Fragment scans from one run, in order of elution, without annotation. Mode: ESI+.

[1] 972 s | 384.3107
56.995=0.08, 71.001=0.08, 85.055=0.10, 102.139=0.15, 121.012=0.19, 133.083=0.07, 165.099=0.16, 227.118=0.16, 283.252=0.29, 340.302=1.00

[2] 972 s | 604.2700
74.109=0.23, 86.074=0.31, 184.169=0.28, 263.083=0.36, 267.980=0.79, 294.036=0.35, 322.110=1.00, 485.507=0.26, 544.399=0.33, 556.329=0.24

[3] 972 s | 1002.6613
104.129=0.73, 184.045=0.15, 415.677=0.07, 480.443=0.07, 485.341=1.00, 522.618=0.10, 532.043=0.09, 544.320=0.74, 545.458=0.11, 984.415=0.10

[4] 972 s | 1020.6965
104.089=1.00, 105.059=0.27, 184.045=0.84, 485.329=0.22, 486.168=0.19, 497.410=0.42, 498.391=0.35, 523.243=0.18, 524.328=0.18, 545.479=0.17

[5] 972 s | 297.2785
54.893=0.34, 56.973=0.51, 69.043=0.45, 83.035=0.40, 95.087=0.42, 133.102=0.34, 225.000=0.40, 227.062=1.00, 281.015=0.58, 282.998=0.66

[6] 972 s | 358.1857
54.954=0.11, 81.110=0.09, 99.128=1.00, 100.072=0.43, 102.048=0.08, 123.047=0.12, 202.062=0.11, 237.991=0.08, 270.073=0.12, 341.234=0.30

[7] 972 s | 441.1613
62.085=0.06, 159.164=0.05, 284.342=0.20, 341.403=1.00, 381.402=0.06, 385.411=0.04

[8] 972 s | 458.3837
56.923=0.25, 70.977=0.23, 89.081=0.47, 121.058=0.21, 127.095=1.00, 165.073=0.37, 181.106=0.45, 199.112=0.32, 203.126=0.45, 315.336=0.69

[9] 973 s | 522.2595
104.964=1.00, 183.952=0.64, 258.247=0.13, 445.421=0.06, 504.467=0.52

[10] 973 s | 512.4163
86.045=0.11, 89.040=0.13, 104.040=0.13, 123.013=0.17, 133.118=0.17, 184.114=0.21, 255.197=0.11, 312.309=1.00, 327.189=0.08, 453.407=0.10

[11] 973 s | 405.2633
57.013=0.30, 71.009=0.41, 95.079=0.09, 109.075=0.17, 112.998=0.10, 127.076=0.15, 148.999=1.00, 226.944=0.08, 349.233=0.12, 387.318=0.09

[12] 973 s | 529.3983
86.874=0.18, 184.024=1.00, 258.208=0.17, 452.487=0.08, 511.564=0.76

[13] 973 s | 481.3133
89.112=0.87, 133.125=0.91, 177.137=0.29, 195.165=0.08, 239.166=0.08, 283.215=1.00, 422.376=0.21

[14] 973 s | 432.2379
69.022=0.06, 107.146=0.03, 111.111=0.03, 119.109=1.00, 129.078=0.04, 135.085=0.39, 281.175=0.04, 396.278=0.04, 414.359=0.64

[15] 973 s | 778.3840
88.107=0.15, 142.094=1.00, 184.133=0.03, 525.120=0.04, 581.278=0.15, 637.350=0.10

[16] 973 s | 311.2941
69.007=0.28, 73.015=0.27, 81.016=0.23, 83.014=0.24, 91.049=0.26, 95.072=0.33, 109.053=0.22, 221.012=0.83, 225.076=0.42, 239.061=1.00

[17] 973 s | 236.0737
55.951=0.10, 56.889=0.42, 58.019=0.14, 94.952=0.47, 104.064=0.13, 105.000=0.09, 140.990=0.49, 179.113=0.14, 180.138=0.30, 219.035=1.00

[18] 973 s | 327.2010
56.941=1.00, 66.987=0.10, 89.044=0.22, 95.105=0.08, 98.937=0.31, 109.130=0.20, 127.058=0.42, 133.092=0.14, 152.995=0.08, 309.164=0.09

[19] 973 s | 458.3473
70.987=0.32, 89.105=0.33, 121.069=0.44, 127.150=0.78, 133.091=0.50, 165.013=0.36, 203.127=0.75, 308.318=0.36, 315.056=1.00, 339.192=0.45

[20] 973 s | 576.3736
104.141=0.20, 159.002=0.11, 185.055=0.21, 202.051=0.16, 203.009=0.16, 285.233=0.25, 331.080=0.12, 413.362=1.00, 459.229=0.28, 518.307=0.30

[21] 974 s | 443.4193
148.923=0.15, 221.063=0.23, 239.039=0.34, 285.232=0.23, 286.229=0.12, 302.324=0.15, 303.260=0.14, 341.319=0.29, 342.349=0.67, 343.351=1.00

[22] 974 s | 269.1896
57.014=0.13, 69.038=0.10, 81.089=0.10, 83.043=0.09, 95.099=0.09, 99.034=1.00, 209.111=0.07, 213.064=0.07, 240.987=0.08, 251.114=0.09

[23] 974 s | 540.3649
71.036=0.04, 85.037=0.04, 89.111=0.09, 104.054=0.08, 184.043=1.00, 327.125=0.04, 437.197=0.04, 487.345=0.05, 522.320=0.05, 540.360=0.21

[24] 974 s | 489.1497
61.961=0.05, 95.113=0.05, 105.041=0.28, 123.091=0.19, 346.429=0.33, 347.327=0.23, 348.333=1.00, 377.168=0.05, 411.035=0.27, 471.381=0.10

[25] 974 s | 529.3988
184.191=1.00, 185.032=0.35, 347.381=0.05, 512.495=0.28

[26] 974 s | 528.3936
104.134=0.80, 133.104=0.04, 184.079=1.00, 345.344=0.03, 510.468=0.19

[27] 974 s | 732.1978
95.127=0.04, 109.102=0.06, 175.123=0.06, 184.075=0.15, 192.097=0.06, 208.185=0.05, 210.222=1.00, 218.145=0.09, 236.127=0.45, 254.164=0.17

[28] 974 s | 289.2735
44.906=0.16, 57.006=1.00, 71.040=0.67, 85.112=0.37, 89.033=0.17, 99.045=0.19, 107.135=0.13, 121.100=0.13, 233.046=0.17, 271.156=0.19

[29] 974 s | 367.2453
56.949=0.06, 59.024=0.04, 95.036=0.04, 165.069=0.04, 197.050=1.00, 201.222=0.04, 244.015=0.06, 255.097=0.05, 311.206=0.17, 349.304=0.07

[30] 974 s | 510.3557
89.101=0.07, 104.139=0.30, 133.091=0.05, 184.020=1.00, 347.346=0.05, 449.280=0.11, 466.293=0.08, 467.329=0.62, 492.353=0.10, 510.362=0.55

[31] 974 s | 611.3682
102.104=0.02, 104.087=0.04, 321.916=0.02, 355.033=0.04, 356.092=0.06, 419.288=0.18, 499.234=0.64, 499.855=0.02, 611.376=1.00

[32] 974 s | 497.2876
184.066=1.00, 185.006=0.31, 314.346=0.04, 479.395=0.21

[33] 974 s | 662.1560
67.007=0.19, 81.011=0.58, 123.131=0.41, 166.113=0.18, 184.112=1.00, 202.131=0.16, 411.672=0.07, 495.917=0.10, 537.956=0.12, 619.840=0.07

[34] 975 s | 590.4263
89.053=0.22, 121.089=0.36, 133.121=0.21, 165.009=0.56, 165.972=0.28, 169.045=0.19, 291.297=0.22, 351.165=0.98, 352.131=1.00, 478.252=0.28

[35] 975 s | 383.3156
56.998=0.54, 67.002=0.63, 69.078=0.99, 81.001=0.95, 83.043=0.80, 95.086=0.96, 97.066=0.72, 109.075=0.69, 121.083=0.71, 347.277=1.00

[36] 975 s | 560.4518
85.121=0.12, 102.064=1.00, 104.124=0.43, 184.030=0.05, 185.157=0.06, 285.189=0.07, 346.228=0.12, 397.208=0.07, 413.223=0.07, 501.289=0.29

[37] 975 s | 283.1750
54.956=0.12, 57.016=0.12, 69.083=0.05, 71.087=0.08, 81.074=0.03, 83.099=0.04, 88.070=0.39, 95.094=0.05, 121.077=0.03, 142.088=1.00

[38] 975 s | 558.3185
59.049=0.06, 83.062=0.10, 100.056=1.00, 133.135=0.07, 149.011=0.16, 183.938=0.09, 311.275=0.07, 417.359=0.29, 499.188=0.07, 516.240=0.09

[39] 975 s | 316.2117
54.895=0.12, 56.978=0.16, 81.027=0.14, 85.087=0.12, 94.994=0.14, 102.109=0.41, 123.076=0.22, 159.030=0.17, 175.981=0.20, 216.167=1.00

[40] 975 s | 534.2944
86.116=0.12, 102.072=0.63, 104.044=1.00, 184.048=0.27, 222.019=0.11, 239.165=0.11, 239.996=0.09, 299.190=0.07, 475.245=0.54, 516.613=0.07

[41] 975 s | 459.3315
117.110=0.14, 146.988=0.07, 148.980=0.07, 158.967=0.05, 246.061=0.05, 266.254=0.10, 314.251=0.07, 340.358=0.15, 381.316=0.09, 382.344=1.00

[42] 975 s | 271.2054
57.008=0.24, 109.146=0.34, 142.031=0.29, 147.039=1.00, 155.043=0.31, 189.159=0.20, 197.118=0.23, 211.143=0.31, 229.092=0.56, 253.212=0.28

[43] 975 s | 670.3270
485.130=0.03, 541.182=0.25, 583.226=0.05, 597.332=1.00, 639.357=0.05, 653.298=0.18

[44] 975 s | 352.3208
54.979=0.11, 67.052=0.12, 81.016=0.22, 88.053=0.11, 95.078=0.30, 99.059=1.00, 109.055=0.23, 295.248=0.10, 296.246=0.26, 335.287=0.39

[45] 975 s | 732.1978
111.013=0.15, 184.023=1.00, 201.142=0.18, 210.080=0.90, 211.049=0.89, 237.083=0.53, 254.032=0.20, 255.108=0.27, 256.107=0.17, 428.861=0.19

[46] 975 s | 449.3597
57.021=0.24, 71.068=0.59, 83.061=0.09, 123.134=0.56, 141.097=1.00, 148.937=0.34, 260.944=0.14, 338.015=0.11, 393.100=0.09, 394.104=0.32

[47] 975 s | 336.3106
56.947=0.32, 71.003=0.29, 81.014=0.09, 85.106=0.22, 89.034=1.00, 95.044=0.09, 97.075=0.09, 133.083=0.27, 151.044=0.55, 319.178=0.12

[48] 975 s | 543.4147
86.055=0.06, 100.010=0.03, 104.095=0.81, 184.020=1.00, 215.972=0.07, 271.917=0.22, 360.368=0.03, 482.234=0.15, 484.245=0.11, 525.391=0.23

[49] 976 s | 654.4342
393.409=0.12, 469.521=0.07, 525.394=0.45, 525.942=0.24, 580.985=0.34, 581.617=1.00, 636.882=0.12, 637.496=0.96

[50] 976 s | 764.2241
89.070=0.16, 128.073=0.34, 133.033=0.20, 183.977=0.67, 224.147=0.48, 242.255=0.35, 250.206=0.27, 289.229=0.18, 581.234=1.00, 637.308=0.64

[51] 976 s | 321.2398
56.956=0.43, 71.095=0.42, 81.059=0.94, 95.077=1.00, 99.028=0.75, 109.084=0.71, 121.055=0.46, 122.989=0.68, 148.983=0.82, 303.168=0.65

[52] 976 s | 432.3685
69.026=0.04, 107.052=0.04, 119.069=1.00, 135.100=0.32, 282.213=0.09, 414.349=0.25, 432.367=0.06

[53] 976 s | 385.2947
73.009=0.14, 91.048=0.14, 149.079=0.20, 167.013=0.16, 221.048=0.44, 225.051=1.00, 239.064=0.45, 295.123=0.14, 299.044=0.25, 341.371=0.23

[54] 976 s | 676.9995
95.129=0.30, 137.035=0.44, 138.066=0.32, 198.049=1.00, 199.123=0.95, 384.803=0.80, 426.838=0.56, 468.802=0.58, 510.932=0.62, 552.924=0.83

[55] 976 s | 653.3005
184.049=0.20, 184.976=0.04, 205.127=0.08, 353.008=0.05, 369.143=0.03, 393.095=0.06, 485.087=0.08, 541.204=0.53, 579.195=0.03, 597.305=1.00

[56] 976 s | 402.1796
99.052=0.31, 171.120=1.00, 221.049=0.17, 222.103=0.22, 225.129=0.26, 226.107=0.31, 239.057=0.18, 240.022=0.24, 296.254=0.35, 300.055=0.16

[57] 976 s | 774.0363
169.058=0.56, 262.082=0.57, 280.226=0.77, 468.947=0.58, 510.947=1.00, 514.625=0.46, 542.993=0.96, 553.078=0.43, 606.008=0.44, 715.839=0.46

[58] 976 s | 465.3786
71.013=0.05, 89.080=1.00, 133.132=0.77, 177.143=0.18, 195.199=0.07, 283.183=0.17, 362.166=0.05, 405.304=0.13, 429.487=0.05, 447.318=0.05

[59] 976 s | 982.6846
86.082=0.05, 184.070=0.63, 202.091=0.08, 345.314=0.07, 346.300=0.04, 478.427=0.17, 496.383=1.00, 659.319=0.09, 660.400=0.05, 745.314=0.04

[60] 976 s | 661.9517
67.006=0.33, 80.972=0.87, 123.106=0.49, 184.096=1.00, 202.178=0.21, 453.836=0.28, 495.796=0.30, 510.834=0.37, 537.954=0.39, 619.888=0.28

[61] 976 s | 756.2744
83.016=0.16, 95.091=0.21, 102.077=0.14, 109.116=0.15, 119.939=0.22, 184.132=0.46, 278.242=0.22, 282.229=1.00, 581.349=0.23, 637.319=0.23

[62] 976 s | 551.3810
86.116=0.07, 104.074=0.56, 146.951=0.06, 346.367=0.05, 492.317=1.00

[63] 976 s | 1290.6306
393.170=0.03, 525.217=0.19, 581.272=1.00, 637.381=0.92

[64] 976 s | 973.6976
315.313=0.07, 346.369=1.00, 469.369=0.15, 487.342=0.15, 581.307=0.21, 582.334=0.15, 583.322=0.05, 637.382=0.21, 638.346=0.22, 639.259=0.07

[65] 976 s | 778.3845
88.096=0.22, 89.067=0.04, 142.145=1.00, 143.067=0.40, 144.012=0.11, 527.287=0.04, 582.224=0.09, 583.208=0.15, 639.367=0.08

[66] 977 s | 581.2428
337.291=0.59, 393.265=0.51, 413.238=0.04, 469.284=0.39, 525.320=1.00

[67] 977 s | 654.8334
393.110=0.06, 525.276=0.24, 526.271=0.18, 581.318=0.97, 582.278=1.00, 637.341=0.73, 638.328=0.89

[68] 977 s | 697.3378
393.119=0.06, 525.154=0.23, 581.316=1.00, 582.268=0.11, 637.372=0.54, 638.282=0.08

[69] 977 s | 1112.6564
117.143=0.13, 363.140=0.18, 364.118=0.15, 381.375=1.00, 419.332=0.10, 420.259=0.08, 525.131=0.09, 581.221=0.08, 582.247=0.11, 637.330=0.18

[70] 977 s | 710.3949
74.055=1.00, 184.069=0.05, 525.259=0.14, 581.277=0.56, 637.312=0.27

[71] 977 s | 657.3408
526.222=0.05, 527.199=0.13, 528.253=0.18, 581.283=0.10, 582.338=0.12, 583.287=0.33, 584.299=1.00, 637.369=0.05, 638.399=0.05, 640.356=0.78

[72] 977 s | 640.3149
338.031=0.04, 339.101=0.05, 395.116=0.07, 396.141=0.04, 471.177=0.04, 526.340=0.04, 527.275=0.19, 528.237=0.33, 583.333=0.26, 584.316=1.00

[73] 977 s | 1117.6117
421.265=0.15, 422.188=0.10, 480.855=0.04, 481.328=0.87, 482.309=1.00, 482.754=0.07, 483.430=0.60, 483.915=0.04, 485.134=0.03, 788.848=0.04

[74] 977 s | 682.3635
184.055=1.00, 525.165=0.07, 550.390=0.06, 581.225=0.30, 633.456=0.06, 637.315=0.15, 648.395=0.06

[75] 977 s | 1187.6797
120.138=0.05, 146.913=0.08, 230.930=0.05, 423.268=0.06, 440.879=0.06, 492.254=1.00, 551.390=0.57, 619.709=0.05, 734.485=0.06, 906.213=0.08

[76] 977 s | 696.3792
104.124=0.03, 184.110=0.23, 393.099=0.04, 525.191=0.22, 581.268=1.00, 637.322=0.67

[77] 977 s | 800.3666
81.033=0.05, 95.072=0.08, 123.076=0.07, 184.031=0.16, 196.218=0.05, 278.177=0.26, 286.112=0.05, 304.200=0.27, 322.175=0.31, 659.377=1.00

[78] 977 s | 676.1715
72.978=0.04, 81.086=0.25, 83.100=0.13, 89.007=0.03, 95.014=0.26, 97.133=0.08, 137.166=0.41, 155.054=0.12, 184.049=0.17, 198.127=1.00

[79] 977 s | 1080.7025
104.143=0.42, 128.972=0.22, 202.885=0.26, 291.289=0.22, 453.339=0.56, 492.341=0.92, 525.340=0.27, 581.268=0.47, 637.289=1.00, 757.506=0.31

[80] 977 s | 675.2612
184.029=1.00, 267.193=0.53, 268.115=0.22, 323.174=0.48, 324.101=0.16, 415.219=0.18, 416.050=0.33, 466.954=0.31, 472.281=0.28, 550.983=0.26

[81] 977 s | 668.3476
102.033=0.03, 184.076=0.22, 184.969=0.06, 186.085=0.04, 393.068=0.03, 525.228=0.25, 581.289=1.00, 637.396=0.68

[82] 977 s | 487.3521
346.214=0.79, 346.736=1.00, 426.309=0.09, 469.349=0.07

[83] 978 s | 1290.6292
392.935=0.10, 525.079=0.10, 526.174=0.22, 581.269=0.60, 582.213=0.79, 583.332=0.22, 583.794=0.09, 637.308=0.32, 638.333=1.00, 639.392=0.61

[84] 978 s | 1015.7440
86.087=0.04, 104.075=0.43, 184.058=0.53, 295.165=0.03, 511.367=0.16, 529.382=1.00, 529.885=0.08

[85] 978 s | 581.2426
147.144=0.05, 239.025=0.05, 337.064=0.24, 338.034=0.16, 393.179=0.18, 394.122=0.21, 469.184=0.08, 470.147=0.24, 525.191=0.16, 526.221=1.00

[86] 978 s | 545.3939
104.143=0.74, 105.082=0.18, 146.961=0.06, 184.055=0.32, 307.091=0.05, 340.383=0.05, 485.258=0.15, 486.333=1.00, 527.432=0.05

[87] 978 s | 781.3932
88.113=0.23, 142.116=1.00, 143.038=0.52, 144.001=0.24, 184.100=0.19, 582.302=0.10, 583.198=0.11, 583.555=0.05, 584.185=0.16, 640.491=0.07

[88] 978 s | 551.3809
86.089=0.08, 104.144=0.63, 105.125=0.14, 146.925=0.06, 184.062=0.16, 221.031=0.04, 239.091=0.04, 347.366=0.05, 492.328=0.15, 493.353=1.00

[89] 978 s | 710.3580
74.032=1.00, 184.081=0.25, 525.203=0.17, 581.341=0.60, 637.405=0.37

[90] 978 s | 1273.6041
337.101=0.05, 393.141=0.07, 469.136=0.04, 525.242=0.42, 581.228=1.00, 581.778=0.05, 637.417=0.34

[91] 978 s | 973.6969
154.978=0.06, 315.375=0.08, 345.346=0.81, 346.328=1.00, 468.401=0.06, 469.273=0.10, 486.279=0.11, 487.379=0.19, 581.190=0.10, 637.428=0.09

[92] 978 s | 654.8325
183.964=0.31, 184.933=0.11, 417.347=0.11, 527.173=0.12, 581.530=0.18, 582.138=0.41, 583.298=1.00, 583.771=0.11, 584.387=0.10, 639.293=0.53

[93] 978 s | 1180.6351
104.086=0.90, 108.989=0.15, 271.979=0.15, 339.300=0.18, 485.190=0.72, 485.491=0.62, 541.326=0.15, 544.325=1.00, 672.201=0.19, 767.210=0.16

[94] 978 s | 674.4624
89.096=0.03, 184.048=1.00, 201.106=0.04, 267.093=0.13, 323.193=0.18, 412.464=0.03, 415.212=0.08, 433.278=0.06, 471.275=0.09, 527.241=0.13

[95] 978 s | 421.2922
56.969=0.13, 57.908=0.04, 70.987=0.04, 88.993=0.25, 133.095=0.19, 171.153=1.00, 172.099=0.76, 239.093=0.08, 339.321=0.05, 361.397=0.07

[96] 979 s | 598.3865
72.921=0.06, 89.013=0.18, 104.117=0.76, 133.117=0.16, 177.120=0.08, 184.067=1.00, 258.099=0.05, 527.490=0.05, 552.367=0.05, 580.270=0.09

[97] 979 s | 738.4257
85.084=0.24, 103.099=0.26, 183.998=1.00, 185.011=0.20, 201.092=0.36, 327.402=0.22, 401.295=0.37, 639.077=0.19, 694.253=0.19, 722.202=0.23

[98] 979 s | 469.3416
83.020=0.41, 142.124=0.19, 154.978=0.25, 159.053=0.20, 239.154=0.25, 239.936=0.23, 273.302=0.21, 316.321=0.21, 413.012=0.28, 414.112=1.00

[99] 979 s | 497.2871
86.115=0.07, 87.073=0.04, 104.119=0.83, 105.120=0.30, 106.108=0.09, 184.067=1.00, 185.071=0.47, 186.066=0.35, 315.339=0.04, 480.379=0.26

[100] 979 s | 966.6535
155.038=0.04, 216.022=0.07, 308.352=0.06, 339.323=1.00, 346.351=0.91, 426.372=0.04, 462.385=0.14, 469.369=0.13, 480.314=0.19, 487.428=0.17

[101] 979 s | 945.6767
98.975=0.06, 216.069=0.07, 315.370=0.11, 346.353=1.00, 426.299=0.08, 469.366=0.10, 485.208=0.06, 487.173=0.22, 487.495=0.15, 730.411=0.07

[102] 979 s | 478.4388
117.129=0.15, 118.065=0.07, 119.102=0.03, 339.358=0.03, 340.335=0.05, 341.296=0.13, 381.399=0.15, 382.290=0.19, 382.898=0.03, 383.331=1.00

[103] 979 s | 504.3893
86.070=1.00, 125.040=0.13, 159.057=0.58, 162.985=0.23, 180.961=0.09, 184.094=0.12, 340.343=0.09, 367.334=0.54, 381.354=0.12, 445.275=0.89

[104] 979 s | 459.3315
81.087=0.04, 83.066=0.04, 95.090=0.05, 117.042=0.14, 118.070=0.06, 267.254=0.05, 341.290=0.11, 381.363=0.13, 382.369=0.15, 383.310=1.00

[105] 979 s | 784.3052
71.010=0.06, 81.113=0.09, 83.088=0.09, 95.084=0.13, 97.020=0.11, 123.002=0.08, 184.083=0.55, 266.158=0.06, 309.961=0.07, 310.307=1.00

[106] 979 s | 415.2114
119.107=1.00, 120.060=0.57, 184.036=0.15, 202.064=0.03, 216.180=0.03, 312.132=0.05

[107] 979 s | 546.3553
86.094=0.10, 88.072=0.50, 89.119=0.04, 133.061=0.04, 184.095=1.00, 184.980=0.15, 308.232=0.06, 486.274=0.07, 487.318=0.42, 528.411=0.20

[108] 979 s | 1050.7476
86.083=0.07, 104.111=0.79, 184.023=1.00, 258.044=0.04, 504.426=0.12, 511.453=0.12, 522.465=0.63, 529.392=0.62

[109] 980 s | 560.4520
85.088=0.21, 103.096=0.59, 104.106=0.77, 105.092=0.08, 184.073=1.00, 184.890=0.06, 398.335=0.12, 455.184=0.07, 502.289=0.34, 543.384=0.16

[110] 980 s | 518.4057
59.990=0.14, 146.949=0.07, 313.361=0.07, 459.278=1.00

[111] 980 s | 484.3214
72.981=0.09, 89.085=0.09, 123.112=0.06, 133.075=0.07, 283.257=0.19, 284.184=0.06, 285.236=0.07, 300.372=0.10, 340.308=1.00, 424.295=0.10

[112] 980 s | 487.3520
61.968=0.09, 346.419=0.26, 347.372=0.19, 348.340=1.00, 471.355=0.03

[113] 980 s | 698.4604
184.009=1.00, 184.972=0.20, 222.081=0.05, 239.108=0.04, 551.423=0.04, 665.527=0.11

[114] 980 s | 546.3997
88.048=0.61, 104.096=0.94, 105.085=0.17, 133.065=0.08, 184.063=1.00, 185.052=0.15, 308.260=0.11, 486.322=0.08, 487.301=0.43, 528.401=0.23

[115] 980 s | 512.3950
86.088=0.08, 104.078=0.58, 105.098=0.07, 123.133=0.12, 184.103=1.00, 185.060=0.20, 186.059=0.15, 255.185=0.07, 312.264=0.67, 494.381=0.18

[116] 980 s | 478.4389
117.113=0.27, 118.116=0.13, 119.028=0.13, 123.077=0.10, 202.102=0.10, 342.295=0.24, 382.324=0.36, 383.325=0.30, 384.344=1.00, 420.360=0.09

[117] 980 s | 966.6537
104.012=0.32, 154.951=0.40, 184.220=0.32, 339.178=0.72, 340.385=0.43, 341.375=0.46, 346.244=1.00, 347.232=0.25, 466.261=0.25, 482.372=0.38

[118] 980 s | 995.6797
121.004=0.03, 184.064=0.03, 346.309=0.05, 448.278=0.25, 465.212=0.05, 466.297=1.00, 509.450=0.48

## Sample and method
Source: Homo sapiens
Acquired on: Orbitrap Eclipse
Sample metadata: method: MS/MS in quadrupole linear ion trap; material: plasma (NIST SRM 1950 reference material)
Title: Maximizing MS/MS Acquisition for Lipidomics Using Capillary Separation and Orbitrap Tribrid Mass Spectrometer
